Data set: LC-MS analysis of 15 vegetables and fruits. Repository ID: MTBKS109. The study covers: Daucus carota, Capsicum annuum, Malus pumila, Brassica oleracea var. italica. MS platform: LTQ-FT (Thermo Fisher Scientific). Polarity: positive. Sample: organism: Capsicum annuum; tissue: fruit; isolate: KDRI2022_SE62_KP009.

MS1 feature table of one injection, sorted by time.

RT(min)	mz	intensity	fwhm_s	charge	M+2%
27.41	215.139	2.0e4	37	-	-
27.49	534.266	3.8e4	27	1	-
27.49	267.134	3.5e4	27	-	-
27.49	249.206	1.5e4	248	-	-
27.56	508.147	6.0e4	31	-	-
27.56	521.236	4.3e4	22	2	-
27.56	511.492	4.1e4	18	-	-
27.56	416.211	2.6e4	53	-	-
27.56	332.182	1.7e4	21	-	-
27.56	967.427	1.7e4	33	-	-
27.64	383.157	2.7e4	22	-	-
27.64	521.226	2.6e4	27	2	-
27.64	276.155	1.8e4	26	-	-
27.64	376.174	1.4e4	17	-	-
27.70	335.200	1.0e5	52	2	-
27.70	669.391	7.7e4	52	1	-
27.70	671.129	3.8e4	26	-	-
27.70	311.123	3.6e4	31	-	-
27.70	310.139	3.3e4	22	-	-
27.70	421.734	3.1e4	32	-	-
27.70	605.220	1.8e4	22	-	-
27.77	217.154	1.5e5	18	-	-
27.77	536.280	8.4e4	22	1	-
27.77	294.144	8.0e4	18	-	-
27.77	260.160	2.6e4	23	-	-
27.77	393.222	2.5e4	22	-	-
27.77	334.161	2.2e4	18	-	-
27.77	751.769	1.2e4	66	-	-
27.77	195.087	1.1e4	48	-	-
27.85	320.181	2.6e4	20	-	-
27.85	207.050	2.6e4	45	-	-
27.85	391.284	1.7e4	96	-	-
27.93	496.229	1.4e5	21	-	-
27.93	251.139	1.0e5	31	1	-
27.93	413.203	2.1e4	37	-	-
27.93	380.149	1.6e4	20	-	-
28.02	389.202	5.6e4	27	-	-
28.02	379.206	1.7e4	36	-	-
28.12	320.134	1.3e5	83	1	-
28.12	267.134	1.2e5	22	-	-
28.12	365.191	9.2e4	65	1	-
28.12	308.499	8.5e4	27	3	-
28.12	358.089	7.1e4	44	-	-
28.12	462.245	5.2e4	22	-	-
28.12	348.176	4.6e4	37	-	-
28.12	316.186	3.7e4	22	-	-
28.12	357.213	3.5e4	27	-	-
28.12	661.245	2.9e4	27	-	-
28.12	342.115	2.2e4	33	-	-
28.12	747.346	1.7e4	49	-	-
28.12	959.667	1.6e4	51	-	-
28.12	224.076	1.2e4	32	-	-
28.21	382.170	3.9e4	43	-	-
28.21	276.155	3.8e4	27	-	-
28.21	297.107	3.1e4	33	-	-
28.21	304.150	2.6e4	28	-	-
28.30	904.390	7.4e4	32	-	-
28.30	376.172	3.1e4	22	-	-
28.30	611.605	1.3e4	43	-	-
28.30	460.726	1.2e4	59	-	-
28.39	281.113	1.1e5	22	-	-
28.39	311.123	6.4e4	22	-	-
28.39	477.220	6.2e4	27	-	-
28.39	318.165	5.7e4	39	-	-
28.39	511.287	3.5e4	39	-	-
28.39	335.679	2.7e4	28	-	-
28.39	476.233	2.3e4	17	-	-
28.39	347.191	1.4e4	43	-	-
28.49	472.240	9.8e4	27	1	-
28.49	256.147	9.4e4	27	-	-
28.49	921.420	3.6e4	27	-	-
28.49	348.663	2.8e4	43	-	-
28.58	389.203	9.0e4	21	-	-
28.58	318.203	3.2e4	21	-	-
28.58	408.233	1.9e4	38	-	-
28.66	235.111	2.8e4	32	-	-
28.66	290.171	2.1e4	54	-	-
28.66	362.155	2.0e4	27	-	-
28.66	384.714	1.4e4	21	-	-
28.66	198.185	1.3e4	237	-	-
28.66	284.113	1.1e4	83	-	-
28.75	348.176	4.1e4	15	-	-
28.75	486.255	2.5e4	27	-	-
28.75	528.277	2.4e4	38	-	-
28.75	334.197	1.7e4	27	-	-
28.75	375.187	1.7e4	31	-	-
28.84	219.134	4.5e4	22	-	-
28.92	310.128	3.8e4	34	-	-
28.92	362.192	2.8e4	17	-	-
28.92	609.294	2.3e4	26	-	-
29.03	677.216	5.3e4	20	-	-
29.03	332.181	2.9e4	20	-	-
29.03	463.202	2.2e4	36	-	-
29.03	647.264	2.1e4	25	-	-
29.09	302.123	4.3e4	96	-	-
29.09	401.238	3.9e4	18	-	-
29.09	661.242	2.5e4	34	-	-
29.09	964.823	2.4e4	74	-	-
29.09	846.081	2.0e4	35	-	-
29.09	845.072	1.9e4	30	-	-
29.16	579.284	5.5e4	24	-	-
29.23	613.318	1.5e5	33	-	-
29.30	612.643	1.3e5	34	-	-
29.30	403.218	7.4e4	18	-	-
29.30	959.669	5.7e4	38	-	-
29.30	839.160	4.7e4	37	-	-
29.40	675.749	1.5e5	29	-	-
29.40	614.740	1.5e5	33	-	-
29.40	750.204	1.5e5	29	-	-
29.40	843.096	1.3e5	29	-	-
29.40	331.164	1.1e5	20	-	-
29.40	748.642	1.1e5	24	-	-
29.40	674.483	9.4e4	29	-	-
29.40	671.961	8.9e4	29	-	-
29.40	962.244	8.3e4	42	-	-
29.40	610.564	7.2e4	33	-	-
29.40	613.688	7.1e4	29	-	-
29.40	562.952	6.7e4	29	-	-
29.40	967.414	6.6e4	33	-	-
29.40	615.792	6.2e4	28	-	-
29.40	556.360	4.3e4	33	-	-
29.40	203.139	4.1e4	29	-	-
29.40	751.775	3.8e4	37	-	-
29.47	295.128	1.3e5	26	-	-
29.47	249.127	5.6e4	29	-	-
29.47	670.708	5.1e4	38	-	-
29.65	439.547	1.2e5	16	-	-
29.73	233.149	2.6e4	16	-	-
29.73	747.085	2.4e4	27	-	-
29.82	615.299	1.5e5	37	1	-
29.82	219.134	1.0e5	21	-	-
29.82	357.213	6.1e4	21	-	-
29.82	278.033	1.9e4	32	-	-
29.91	671.315	8.6e4	16	-	-
30.00	431.201	5.4e4	32	-	-
30.00	436.342	1.3e4	38	-	-
30.09	246.145	6.6e4	27	-	-
30.09	276.155	3.7e4	21	-	-
30.19	261.144	7.7e4	21	-	-
30.19	544.261	6.7e4	38	-	-
30.19	893.451	5.4e4	16	-	-
30.19	499.765	3.4e4	26	-	-
30.19	286.176	2.8e4	42	-	-
30.19	445.230	1.7e4	31	-	-
30.27	260.160	1.2e5	26	-	-
30.27	223.107	1.1e5	20	-	-
30.27	237.123	8.8e4	20	-	-
30.27	332.217	6.0e4	26	-	-
30.27	247.128	3.2e4	20	-	-
30.27	306.166	2.5e4	47	-	-
30.36	346.196	1.9e4	37	-	-
30.36	344.180	1.6e4	31	-	-
30.44	220.118	1.2e5	21	-	-
30.44	281.149	9.9e4	47	1	-
30.44	616.572	5.3e4	15	-	-
30.44	493.459	3.7e4	21	-	-
30.44	616.826	3.0e4	21	-	-
30.44	361.171	1.5e4	30	-	-
30.44	482.259	1.4e4	15	-	-
30.44	486.256	1.4e4	41	-	-
30.52	418.462	5.1e4	20	-	-
30.52	557.614	3.6e4	20	3	-
30.52	513.230	2.8e4	20	-	-
30.52	471.256	2.8e4	30	-	-
30.52	347.192	2.1e4	41	-	-
30.52	460.238	1.9e4	42	-	-
30.61	499.288	1.2e5	25	-	-
30.61	473.224	1.1e5	41	1	-
30.61	283.165	4.0e4	20	-	-
30.61	302.105	2.9e4	20	-	-
30.61	360.214	2.3e4	63	-	-
30.61	711.195	2.1e4	25	-	-
30.61	557.747	2.1e4	20	-	-
30.61	249.127	1.6e4	30	-	-
30.61	613.691	1.6e4	36	-	-
30.61	729.218	1.1e4	31	-	-
30.69	233.149	8.6e4	26	-	-
30.69	547.272	4.4e4	25	-	-
30.69	458.260	2.7e4	31	-	-
30.69	561.251	1.6e4	25	-	-
30.69	606.305	1.5e4	20	-	-
30.69	754.220	1.3e4	20	-	-
30.77	203.139	1.1e5	31	1	-
30.77	251.139	9.8e4	20	-	-
30.77	574.235	3.5e4	25	-	-
30.77	189.123	3.5e4	26	-	-
30.77	341.205	2.3e4	20	-	-
30.77	359.229	2.2e4	20	-	-
30.77	385.231	2.2e4	20	-	-
30.77	753.224	1.4e4	42	-	-
30.85	292.129	4.0e4	21	-	-
30.85	332.116	1.9e4	68	-	-
30.95	358.197	7.4e4	27	-	-
30.95	794.402	7.2e4	27	-	-
30.95	636.563	2.0e4	22	-	-
30.95	444.243	1.4e4	37	-	-
31.04	684.355	8.2e4	22	-	-
31.04	332.217	7.6e4	33	-	-
31.04	317.181	2.6e4	28	-	-
31.04	613.322	2.0e4	43	-	-
